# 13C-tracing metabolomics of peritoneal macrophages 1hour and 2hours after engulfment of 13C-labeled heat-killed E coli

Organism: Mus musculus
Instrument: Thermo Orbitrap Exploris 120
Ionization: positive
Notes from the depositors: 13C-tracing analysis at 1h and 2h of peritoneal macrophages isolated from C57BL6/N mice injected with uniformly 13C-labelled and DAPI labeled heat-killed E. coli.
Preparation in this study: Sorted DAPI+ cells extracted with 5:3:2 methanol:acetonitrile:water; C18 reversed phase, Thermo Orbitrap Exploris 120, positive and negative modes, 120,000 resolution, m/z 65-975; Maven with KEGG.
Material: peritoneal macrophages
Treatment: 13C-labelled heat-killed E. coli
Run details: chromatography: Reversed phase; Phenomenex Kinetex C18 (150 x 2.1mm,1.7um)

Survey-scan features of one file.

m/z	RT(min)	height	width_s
168.113	3.40	4.5e4	22
243.135	3.40	4.3e4	3
524.452	3.40	4.0e4	4
740.523	3.40	3.8e4	10
112.087	3.41	8.1e5	8
111.092	3.41	7.9e5	8
153.114	3.41	7.9e5	8
163.098	3.41	7.3e5	5
151.098	3.41	5.4e5	8
122.071	3.41	5.0e5	11
140.082	3.41	4.4e5	11
136.087	3.41	4.2e5	6
167.129	3.41	4.1e5	2
138.103	3.41	4.0e5	8
165.113	3.41	3.9e5	8
161.082	3.41	3.8e5	2
149.082	3.41	3.4e5	9
155.129	3.41	3.0e5	2
113.107	3.41	2.9e5	5
99.092	3.41	2.9e5	6
169.145	3.41	2.6e5	2
95.061	3.41	2.5e5	4
192.124	3.41	2.5e5	5
140.118	3.41	2.4e5	3
179.129	3.41	2.2e5	8
177.113	3.41	2.2e5	2
179.093	3.41	2.2e5	11
194.140	3.41	2.1e5	4
152.118	3.41	2.1e5	4
175.098	3.41	2.1e5	2
114.103	3.41	2.1e5	2
178.109	3.41	2.0e5	9
150.103	3.41	2.0e5	8
190.109	3.41	1.9e5	2
125.107	3.41	1.8e5	4
109.076	3.41	1.8e5	10
181.145	3.41	1.7e5	4
154.134	3.41	1.7e5	2
202.109	3.41	1.6e5	2
137.082	3.41	1.6e5	2
180.124	3.41	1.6e5	2
206.140	3.41	1.5e5	8
125.071	3.41	1.3e5	2
196.156	3.41	1.3e5	8
167.093	3.41	1.3e5	5
208.156	3.41	1.3e5	4
176.093	3.41	1.2e5	4
142.098	3.41	1.2e5	4
204.124	3.41	1.2e5	2
200.093	3.41	1.2e5	2
139.098	3.41	1.2e5	3
152.082	3.41	1.1e5	2
115.087	3.41	1.1e5	8
188.093	3.41	1.1e5	7
160.074	3.41	1.0e5	3
233.151	3.41	9.8e4	2
170.092	3.41	9.8e4	2
164.118	3.41	9.6e4	2
191.129	3.41	9.5e4	2
219.135	3.41	9.4e4	3
193.145	3.41	9.2e4	2
220.156	3.41	9.1e4	2
135.079	3.41	9.0e4	3
189.113	3.41	8.8e4	2
154.098	3.41	8.7e4	2
235.167	3.41	8.5e4	2
216.125	3.41	8.0e4	2
231.135	3.41	7.8e4	2
119.082	3.41	7.7e4	2
221.151	3.41	7.6e4	2
165.077	3.41	7.4e4	7
173.082	3.41	7.0e4	4
181.108	3.41	6.8e4	4
127.087	3.41	6.8e4	11
222.171	3.41	6.7e4	4
177.077	3.41	6.4e4	3
183.160	3.41	6.4e4	4
217.120	3.41	6.3e4	2
227.104	3.41	6.1e4	2
182.140	3.41	5.9e4	6
193.108	3.41	5.6e4	4
209.103	3.41	5.6e4	9
245.151	3.41	5.3e4	18
130.134	3.41	5.1e4	4
156.150	3.41	5.1e4	4
183.124	3.41	5.0e4	5
218.104	3.41	4.8e4	26
144.113	3.41	4.6e4	4
130.098	3.41	4.5e4	3
127.123	3.41	4.4e4	4
168.150	3.41	4.4e4	4
129.102	3.41	4.4e4	6
220.119	3.41	4.3e4	10
208.119	3.41	4.2e4	13
207.160	3.41	4.2e4	3
280.097	3.41	4.2e4	30
187.098	3.41	4.2e4	6
115.123	3.41	4.1e4	6
529.408	3.41	4.1e4	2
206.104	3.41	4.0e4	3
260.162	3.41	3.8e4	3
101.108	3.41	1.3e5	4
148.087	3.41	1.1e5	7
103.087	3.41	1.1e5	2
70.065	3.41	1.0e5	3
142.134	3.41	9.2e4	3
147.067	3.41	7.9e4	2
96.056	3.41	7.7e4	9
229.120	3.41	7.4e4	2
108.056	3.41	6.8e4	4
156.077	3.41	6.5e4	11
135.067	3.41	6.0e4	4
100.063	3.41	5.9e4	14
156.113	3.41	4.8e4	12
237.182	3.41	4.8e4	11
203.104	3.41	4.0e4	1
158.092	3.41	3.9e4	10
404.236	3.42	3.8e4	6
112.519	3.43	9.5e4	2
701.560	3.43	3.8e4	13
441.355	3.45	8.3e4	2
123.079	3.46	5.5e5	9
119.037	3.46	4.4e4	4
112.520	3.46	1.2e5	4
121.064	3.46	8.5e4	4
776.233	3.46	4.4e4	3
787.509	3.46	4.2e4	10
777.233	3.46	4.0e4	2
112.051	3.46	3.8e4	5
75.100	3.47	4.7e4	10
175.098	3.47	1.6e5	4
154.117	3.47	6.5e4	4
129.102	3.47	5.3e4	14
113.090	3.47	4.9e4	11
162.090	3.47	4.0e4	14
130.098	3.47	3.8e4	10
144.113	3.47	3.7e4	9
164.101	3.49	6.6e4	3
381.352	3.49	5.8e4	5
352.793	3.49	4.8e4	15
612.505	3.49	4.5e4	2
101.035	3.49	4.2e5	5
107.061	3.49	1.6e5	2
123.092	3.49	6.8e4	2
127.123	3.49	4.9e4	14
156.150	3.49	4.9e4	6
772.078	3.49	4.2e4	6
180.149	3.50	4.7e4	11
211.119	3.50	4.0e4	8
84.056	3.50	4.0e4	3
764.523	3.50	2.4e5	13
770.510	3.50	4.5e4	15
112.520	3.52	9.4e4	2
786.505	3.53	7.3e4	13
168.113	3.53	4.0e4	9
168.132	3.53	3.8e4	4
808.077	3.54	3.6e4	4
553.390	3.55	3.1e5	9
531.408	3.55	1.1e5	7
112.520	3.55	1.0e5	3
576.466	3.55	9.5e4	5
838.632	3.56	4.7e4	10
152.101	3.56	3.7e4	6
158.092	3.57	3.9e4	4
441.355	3.57	3.6e4	2
162.103	3.57	5.5e4	4
236.187	3.57	4.3e4	3
216.125	3.58	7.4e4	5
214.109	3.58	6.5e4	3
187.098	3.58	4.7e4	7
191.093	3.58	4.1e4	13
207.160	3.58	4.0e4	11
75.100	3.58	4.1e4	3
430.914	3.58	3.8e4	11
391.284	3.59	3.9e4	2
112.520	3.60	1.1e5	4
790.573	3.60	2.6e5	5
218.140	3.60	8.0e4	9
229.120	3.60	6.8e4	7
423.252	3.60	5.9e4	2
159.067	3.60	5.0e4	11
215.104	3.60	4.9e4	22
220.119	3.60	4.2e4	2
174.090	3.60	4.1e4	4
241.120	3.60	3.8e4	3
197.103	3.60	3.7e4	5
301.075	3.61	6.1e4	42
112.095	3.61	5.1e4	8
181.014	3.61	3.7e4	13
429.373	3.61	1.2e5	4
430.381	3.62	1.0e5	4
156.150	3.62	3.7e4	4
706.496	3.62	9.0e4	8
220.156	3.62	8.7e4	4
166.134	3.62	8.6e4	8
235.167	3.62	6.5e4	3
237.182	3.62	4.0e4	3
431.384	3.64	3.9e4	3
217.105	3.64	5.3e4	24
306.895	3.64	3.7e4	3
